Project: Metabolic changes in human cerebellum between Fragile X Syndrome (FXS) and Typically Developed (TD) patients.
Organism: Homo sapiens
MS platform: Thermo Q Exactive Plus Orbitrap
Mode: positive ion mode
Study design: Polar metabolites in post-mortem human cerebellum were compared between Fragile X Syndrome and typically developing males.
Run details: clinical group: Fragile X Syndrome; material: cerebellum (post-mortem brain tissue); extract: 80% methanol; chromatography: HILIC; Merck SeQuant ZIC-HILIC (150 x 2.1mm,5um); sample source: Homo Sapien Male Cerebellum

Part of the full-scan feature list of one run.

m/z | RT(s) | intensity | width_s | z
158.986 | 731 | 8.9e5 | 73 | -
100.112 | 731 | 5.9e5 | 10 | -
156.991 | 733 | 2.1e6 | 17 | -
171.149 | 740 | 3.6e6 | 13 | -
156.991 | 741 | 2.1e6 | 17 | -
115.964 | 743 | 5.0e5 | 81 | -
123.055 | 746 | 3.4e5 | 57 | -
88.076 | 747 | 5.0e6 | 19 | -
113.108 | 747 | 2.0e6 | 71 | -
232.165 | 747 | 1.6e5 | 17 | -
74.099 | 750 | 1.3e5 | 25 | -
147.113 | 752 | 8.7e5 | 17 | 1
130.086 | 752 | 4.2e5 | 20 | 1
84.081 | 752 | 1.5e5 | 19 | -
100.112 | 753 | 6.0e5 | 22 | -
250.051 | 753 | 2.0e5 | 45 | -
74.097 | 762 | 7.7e6 | 25 | -
171.149 | 762 | 3.6e6 | 16 | -
88.076 | 763 | 5.4e6 | 26 | -
156.991 | 763 | 2.1e6 | 6 | -
100.112 | 763 | 6.6e5 | 16 | -
111.092 | 765 | 4.0e5 | 32 | -
714.725 | 765 | 1.1e5 | 26 | -
322.077 | 769 | 2.5e5 | 12 | 1
113.108 | 772 | 1.9e6 | 19 | -
114.092 | 773 | 2.8e5 | 112 | -
705.222 | 775 | 1.0e5 | 6 | -
175.119 | 776 | 3.3e6 | 9 | 1
714.642 | 776 | 1.2e5 | 12 | -
714.559 | 776 | 1.0e5 | 25 | 3
171.149 | 779 | 3.7e6 | 19 | -
156.991 | 779 | 2.2e6 | 23 | -
197.101 | 781 | 1.2e5 | 19 | -
705.139 | 788 | 1.0e5 | 15 | -
74.097 | 792 | 7.9e6 | 25 | -
88.076 | 792 | 5.4e6 | 25 | -
113.108 | 792 | 2.0e6 | 12 | -
156.991 | 795 | 2.0e6 | 9 | -
115.964 | 797 | 4.7e5 | 38 | -
114.092 | 798 | 2.7e5 | 16 | -
123.055 | 802 | 3.1e5 | 6 | -
75.100 | 804 | 3.6e5 | 9 | -
130.159 | 805 | 6.9e5 | 57 | -
88.076 | 807 | 5.3e6 | 23 | -
100.112 | 807 | 6.4e5 | 19 | -
113.108 | 808 | 1.8e6 | 13 | -
171.149 | 810 | 3.8e6 | 36 | -
123.055 | 810 | 3.2e5 | 9 | -
74.097 | 813 | 7.5e6 | 6 | -
149.023 | 813 | 3.8e5 | 102 | -
156.991 | 818 | 2.0e6 | 23 | -
74.097 | 820 | 7.1e6 | 6 | -
88.076 | 820 | 5.4e6 | 28 | -
113.108 | 820 | 1.8e6 | 15 | -
88.076 | 823 | 5.0e6 | 9 | -
74.097 | 826 | 7.7e6 | 42 | -
156.991 | 826 | 1.9e6 | 10 | -
171.149 | 829 | 3.6e6 | 15 | -
123.055 | 830 | 3.5e5 | 13 | -
115.964 | 831 | 5.0e5 | 10 | -
113.108 | 839 | 1.8e6 | 41 | -
74.097 | 840 | 7.5e6 | 7 | 1
171.149 | 846 | 3.7e6 | 17 | -
156.991 | 846 | 1.9e6 | 23 | -
100.112 | 846 | 6.3e5 | 16 | -
114.092 | 846 | 2.9e5 | 76 | -
123.055 | 858 | 3.6e5 | 42 | -
156.991 | 859 | 1.9e6 | 9 | -
171.149 | 861 | 3.7e6 | 9 | -
74.097 | 865 | 7.6e6 | 16 | 1
156.991 | 866 | 1.9e6 | 12 | -
115.965 | 866 | 5.0e5 | 10 | -
117.960 | 866 | 2.1e5 | 358 | -
75.100 | 871 | 3.6e5 | 7 | -
111.092 | 874 | 4.1e5 | 119 | -
113.108 | 875 | 1.7e6 | 10 | -
74.097 | 876 | 7.8e6 | 25 | -
88.076 | 876 | 5.4e6 | 19 | -
171.149 | 878 | 3.7e6 | 17 | -
156.991 | 879 | 1.9e6 | 15 | -
88.076 | 882 | 5.2e6 | 6 | -
100.112 | 882 | 6.5e5 | 38 | -
123.055 | 885 | 3.3e5 | 10 | -
171.149 | 887 | 3.9e6 | 9 | -
156.991 | 892 | 1.8e6 | 13 | -
171.149 | 894 | 3.7e6 | 25 | -
123.055 | 895 | 3.5e5 | 10 | -
88.076 | 897 | 5.6e6 | 19 | -
74.097 | 898 | 8.0e6 | 22 | 1
114.092 | 898 | 3.0e5 | 26 | -
113.108 | 900 | 1.8e6 | 32 | -
111.092 | 900 | 4.2e5 | 25 | -
100.112 | 901 | 6.2e5 | 19 | -
123.055 | 904 | 3.6e5 | 7 | -
156.991 | 910 | 1.9e6 | 12 | -
83.061 | 910 | 2.7e5 | 205 | -
89.079 | 913 | 2.7e5 | 86 | -
74.097 | 914 | 8.3e6 | 23 | -
88.076 | 919 | 5.3e6 | 7 | -
156.991 | 922 | 1.8e6 | 17 | -
100.112 | 927 | 6.5e5 | 16 | -
113.108 | 929 | 1.7e6 | 17 | -
171.149 | 933 | 3.7e6 | 44 | -
115.964 | 933 | 5.1e5 | 35 | -
74.097 | 935 | 7.5e6 | 13 | -
111.092 | 935 | 4.2e5 | 62 | -
156.991 | 940 | 1.8e6 | 20 | -
114.092 | 942 | 3.2e5 | 46 | -
74.097 | 943 | 7.6e6 | 6 | 1
88.076 | 943 | 5.6e6 | 17 | -
100.112 | 948 | 6.4e5 | 20 | -
115.964 | 949 | 5.4e5 | 23 | -
123.055 | 951 | 4.0e5 | 65 | -
75.100 | 952 | 3.7e5 | 16 | -
156.991 | 955 | 1.7e6 | 26 | -
88.076 | 959 | 5.5e6 | 13 | -
114.092 | 959 | 3.0e5 | 32 | 1
171.149 | 961 | 3.7e6 | 20 | -
113.108 | 962 | 1.7e6 | 35 | -
123.055 | 977 | 4.2e5 | 12 | -
144.927 | 983 | 3.6e5 | 29 | -
113.108 | 984 | 1.7e6 | 19 | -
128.954 | 984 | 1.4e6 | 19 | -
156.991 | 985 | 1.3e6 | 9 | -
